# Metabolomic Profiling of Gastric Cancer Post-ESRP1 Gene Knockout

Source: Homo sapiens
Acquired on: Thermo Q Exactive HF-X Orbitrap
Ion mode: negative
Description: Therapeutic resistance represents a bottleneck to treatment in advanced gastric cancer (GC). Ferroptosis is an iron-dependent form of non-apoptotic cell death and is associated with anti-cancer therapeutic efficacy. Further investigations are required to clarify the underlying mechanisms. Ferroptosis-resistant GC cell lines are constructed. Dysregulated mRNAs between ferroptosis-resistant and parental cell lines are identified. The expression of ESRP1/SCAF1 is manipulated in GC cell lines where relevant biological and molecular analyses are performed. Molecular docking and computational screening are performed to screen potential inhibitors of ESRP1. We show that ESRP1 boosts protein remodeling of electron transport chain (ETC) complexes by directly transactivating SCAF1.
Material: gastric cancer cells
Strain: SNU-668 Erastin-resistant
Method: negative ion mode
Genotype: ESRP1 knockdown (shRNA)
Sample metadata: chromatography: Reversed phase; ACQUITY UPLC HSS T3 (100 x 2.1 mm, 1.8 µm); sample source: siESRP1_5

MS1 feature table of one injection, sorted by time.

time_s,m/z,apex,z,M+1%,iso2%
200,111.0189,1.4e6,-,-,-
200,387.1881,8.2e5,-,-,-
201,91.0187,7.6e5,-,-,-
201,261.1374,2.0e6,-,-,-
202,89.0390,4.9e5,-,-,-
202,392.1485,4.1e5,1,27,-
202,259.1120,3.4e5,-,-,-
202,263.1345,7.0e5,-,-,-
202,80.9738,1.8e6,-,-,-
202,374.1565,8.2e5,1,19,-
202,144.9225,4.6e5,-,-,-
203,130.9827,1.0e6,-,-,-
203,96.9590,3.1e6,-,-,-
203,111.0189,1.3e6,-,-,-
203,291.0985,2.9e5,-,-,-
203,262.1408,3.0e5,-,-,-
203,288.1564,5.6e5,-,-,-
204,102.9557,1.5e6,-,-,-
204,366.1303,4.0e5,1,24,-
204,92.9269,2.3e6,-,-,-
204,271.1663,8.8e5,1,24,-
204,120.9538,7.3e5,-,-,-
204,80.9738,2.0e6,-,-,-
205,89.0082,4.5e5,-,-,-
205,203.0042,3.4e5,-,-,-
205,407.9323,2.9e5,-,-,-
205,92.9269,2.3e6,-,-,-
205,316.1511,5.4e5,1,19,-
206,197.9018,4.1e5,-,-,-
206,207.9307,5.0e5,-,-,-
206,89.0389,4.3e5,-,-,-
206,297.0661,2.9e5,-,-,-
206,80.9738,2.0e6,-,-,-
206,229.1554,9.4e5,1,14,-
206,167.8333,4.4e5,-,-,-
206,213.8888,4.1e5,-,-,-
207,92.9269,2.6e6,-,-,-
207,388.1721,1.2e6,1,21,-
207,120.9538,8.4e5,-,-,-
208,267.0809,3.6e5,-,-,-
208,80.9738,1.8e6,-,-,-
208,130.9826,1.2e6,-,-,-
209,192.9754,3.3e5,-,-,-
209,96.9590,2.5e6,-,-,-
209,410.1563,4.0e5,1,18,-
209,360.1774,3.6e5,-,-,-
209,190.9278,3.6e5,-,-,-
210,96.9590,2.6e6,-,-,-
210,984.9925,2.9e5,-,-,-
210,102.9557,1.8e6,-,-,-
210,92.9269,2.4e6,-,-,-
210,401.2036,5.2e5,1,21,-
210,414.1987,3.3e5,-,-,-
211,350.1354,3.6e5,-,-,-
211,80.9738,2.1e6,-,-,-
211,784.1490,1.3e6,1,36,-
211,96.9590,2.5e6,-,-,-
211,259.1298,4.8e5,-,-,-
211,985.4935,3.2e5,-,-,-
212,165.8365,1.5e6,-,-,-
212,220.0645,1.9e6,1,8,-
212,92.9269,2.4e6,-,-,-
212,415.2188,3.1e5,-,-,-
213,129.0547,1.3e6,-,-,-
213,284.1614,3.2e5,-,-,-
213,80.9738,2.1e6,-,-,-
213,213.0222,3.8e5,-,-,-
213,473.2242,3.4e5,-,-,-
214,277.1225,1.3e6,1,12,-
214,313.0993,1.0e6,1,12,39
214,322.1406,2.9e5,-,-,-
214,219.8450,4.7e5,-,-,-
214,342.1667,4.6e5,-,-,-
214,89.0391,3.8e5,-,-,-
215,96.9590,2.7e6,-,-,-
215,102.9557,1.9e6,-,-,-
215,91.0189,7.6e5,-,-,-
215,202.0538,3.0e5,-,-,-
216,431.2139,3.7e5,-,-,-
216,221.8421,3.2e5,-,-,-
217,92.9269,2.6e6,-,-,-
217,80.9738,2.0e6,-,-,-
217,96.9590,2.6e6,-,-,-
217,108.9009,4.8e5,-,-,-
218,618.2076,1.1e6,1,41,-
219,111.0189,1.4e6,-,-,-
219,121.0285,4.6e5,-,-,-
219,422.1565,2.9e5,-,-,-
220,178.0502,3.8e5,-,-,-
220,252.0876,1.1e6,1,16,-
220,80.9738,2.3e6,-,-,-
220,260.1039,4.5e5,-,-,-
221,293.1142,3.5e5,-,-,-
221,401.2036,3.1e5,-,-,-
221,92.9269,2.7e6,-,-,-
221,110.9250,1.3e6,-,-,-
221,197.8591,2.8e5,-,-,-
221,80.9738,2.2e6,-,-,-
221,128.8911,1.9e6,-,-,-
221,390.2162,3.0e5,-,-,-
221,82.9708,1.0e6,-,-,-
222,174.9554,1.1e6,-,-,-
222,356.1824,6.0e5,1,21,-
222,108.9009,4.8e5,-,-,-
222,170.0815,3.3e5,-,-,-
222,96.9590,2.5e6,-,-,-
222,172.0971,2.9e5,-,-,-
223,217.8651,1.3e6,-,-,-
223,189.8700,5.2e5,-,-,-
223,393.1776,3.4e5,-,-,-
223,197.7561,3.0e5,-,-,-
223,80.9738,2.5e6,-,-,-
224,163.8965,6.6e5,-,-,-
225,92.9269,2.9e6,-,-,-
225,102.9557,2.0e6,-,-,-
225,197.8587,3.2e5,-,-,-
225,286.1771,3.0e5,-,-,-
225,91.0186,7.2e5,-,-,-
225,89.0389,3.4e5,-,-,-
225,80.9738,2.2e6,-,-,-
225,810.8211,4.6e5,2,73,-
226,745.3366,8.6e5,1,32,9
226,225.8969,3.8e5,-,-,-
227,92.9269,2.9e6,-,-,-
227,96.9590,2.3e6,-,-,-
227,130.9827,1.4e6,-,-,-
227,108.9009,6.3e5,-,-,-
227,110.9250,1.4e6,-,-,-
227,197.7559,3.1e5,-,-,-
228,263.1405,3.1e5,-,-,-
228,300.0988,4.3e5,-,-,-
228,318.1092,1.8e6,1,15,-
228,588.2153,3.2e5,-,-,-
229,342.1667,3.1e5,-,-,-
229,102.9558,2.0e6,-,-,-
229,388.2005,3.6e5,-,-,-
229,96.9590,2.4e6,-,-,-
229,110.9250,1.4e6,-,-,-
229,389.1463,2.9e5,-,-,-
230,92.9269,3.2e6,-,-,-
230,96.9685,1.3e6,-,-,-
230,225.8455,2.9e5,-,-,-
230,80.9738,2.6e6,-,-,-
231,96.9590,2.1e6,-,-,-
231,130.0864,1.9e6,-,-,-
231,164.9265,8.6e5,-,-,-
231,223.8484,7.0e5,1,13,-
231,92.9269,3.0e6,-,-,-
231,188.0922,1.2e6,1,10,-
231,484.2406,8.3e5,1,17,-
231,89.0075,3.6e5,-,-,-
232,96.9590,2.3e6,-,-,-
232,102.9557,2.2e6,-,-,-
232,110.9250,1.5e6,-,-,-
232,89.0389,3.4e5,-,-,-
232,197.8587,3.1e5,-,-,-
233,187.8729,7.6e5,-,-,-
233,96.9590,2.4e6,-,-,-
233,130.9827,1.4e6,-,-,-
233,131.0704,8.2e5,-,-,-
233,96.9685,1.3e6,-,-,-
233,344.1824,4.8e5,-,-,-
233,128.8911,2.6e6,-,-,-
234,530.2458,3.3e6,1,24,5
234,80.9738,2.5e6,-,-,-
234,444.2457,6.8e5,1,17,-
235,89.0389,3.4e5,-,-,-
235,197.8587,3.1e5,-,-,-
235,92.9269,3.1e6,-,-,-
235,102.9557,2.1e6,-,-,-
235,358.1981,8.6e5,1,21,-
235,159.9812,3.4e5,-,-,-
235,331.0862,2.9e5,-,-,-
236,120.9538,1.5e6,-,-,-
236,89.0076,3.5e5,-,-,-
236,197.7572,3.5e5,-,-,-
236,92.9269,3.3e6,-,-,-
237,659.2521,5.9e5,1,36,-
237,96.9590,2.3e6,-,-,-
237,159.0654,2.1e6,1,9,-
238,164.8386,4.4e5,-,-,-
238,110.9250,1.7e6,-,-,-
238,743.4050,5.2e5,1,46,-
238,80.9738,2.6e6,-,-,-
238,96.9590,2.2e6,-,-,-
238,243.1712,9.3e5,1,16,-
238,90.9863,7.8e5,-,-,-
238,296.0179,5.4e5,-,-,-
239,74.0236,4.8e5,-,-,-
239,344.1823,4.5e5,-,-,-
239,306.0469,3.6e5,1,28,-
239,285.9893,5.5e5,1,24,96
239,250.0250,4.4e5,-,-,-
239,259.1298,7.7e5,-,-,-
239,228.0429,7.0e5,-,-,-
240,80.9738,2.7e6,-,-,-
240,108.9009,6.8e5,-,-,-
240,197.7569,3.0e5,-,-,-
241,130.9827,1.5e6,-,-,-
241,286.1771,3.1e5,-,-,-
